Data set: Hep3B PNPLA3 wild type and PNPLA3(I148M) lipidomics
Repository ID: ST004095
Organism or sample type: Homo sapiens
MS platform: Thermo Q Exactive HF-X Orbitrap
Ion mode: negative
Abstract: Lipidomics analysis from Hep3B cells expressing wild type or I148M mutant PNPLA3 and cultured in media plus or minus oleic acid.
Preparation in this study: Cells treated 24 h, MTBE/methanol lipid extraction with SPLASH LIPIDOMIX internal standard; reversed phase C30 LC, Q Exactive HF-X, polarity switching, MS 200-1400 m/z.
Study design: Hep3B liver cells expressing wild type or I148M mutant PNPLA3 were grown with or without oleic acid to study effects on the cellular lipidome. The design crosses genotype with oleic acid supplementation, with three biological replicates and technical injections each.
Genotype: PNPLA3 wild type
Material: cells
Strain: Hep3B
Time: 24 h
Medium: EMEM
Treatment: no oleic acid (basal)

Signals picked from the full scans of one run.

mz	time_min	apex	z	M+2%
1407.0124	20.38	1.0e5	1	-
1432.0251	20.38	9.0e4	1	-
444.8910	20.38	5.3e4	-	-
285.0316	20.38	4.3e4	-	-
486.4230	20.38	4.1e4	-	-
245.9835	20.38	3.6e4	-	-
715.6130	20.39	6.7e4	-	-
472.9168	20.39	5.2e4	-	-
297.0589	20.39	4.6e4	-	-
737.5810	20.41	6.5e4	-	-
860.5907	20.41	5.0e4	-	-
482.3360	20.41	3.7e4	-	-
762.6016	20.42	9.1e4	-	-
735.5815	20.44	1.7e5	-	-
793.6289	20.44	7.5e4	1	-
727.6483	20.44	6.0e4	-	-
249.0299	20.45	1.5e5	-	-
572.9240	20.45	5.7e4	-	-
683.6556	20.45	3.4e4	-	-
426.9209	20.47	3.9e4	-	-
443.0621	20.47	3.8e4	-	-
203.9285	20.47	3.8e4	-	-
497.4392	20.47	3.5e4	-	-
333.9380	20.48	8.6e4	-	-
612.5638	20.48	8.1e4	-	-
214.4439	20.48	7.0e4	-	-
368.8895	20.48	6.1e4	-	-
352.9878	20.48	5.4e4	-	-
464.9548	20.48	4.6e4	-	-
532.9425	20.48	4.5e4	-	-
302.8321	20.48	3.8e4	-	-
238.9315	20.50	1.7e5	-	-
400.9091	20.50	1.6e5	-	-
272.0193	20.50	5.7e4	-	-
436.8770	20.50	4.7e4	-	-
364.8790	20.50	4.4e4	-	-
394.8918	20.50	4.4e4	-	-
298.9572	20.50	3.9e4	-	-
420.9054	20.50	3.8e4	-	-
297.2433	20.50	3.5e4	-	-
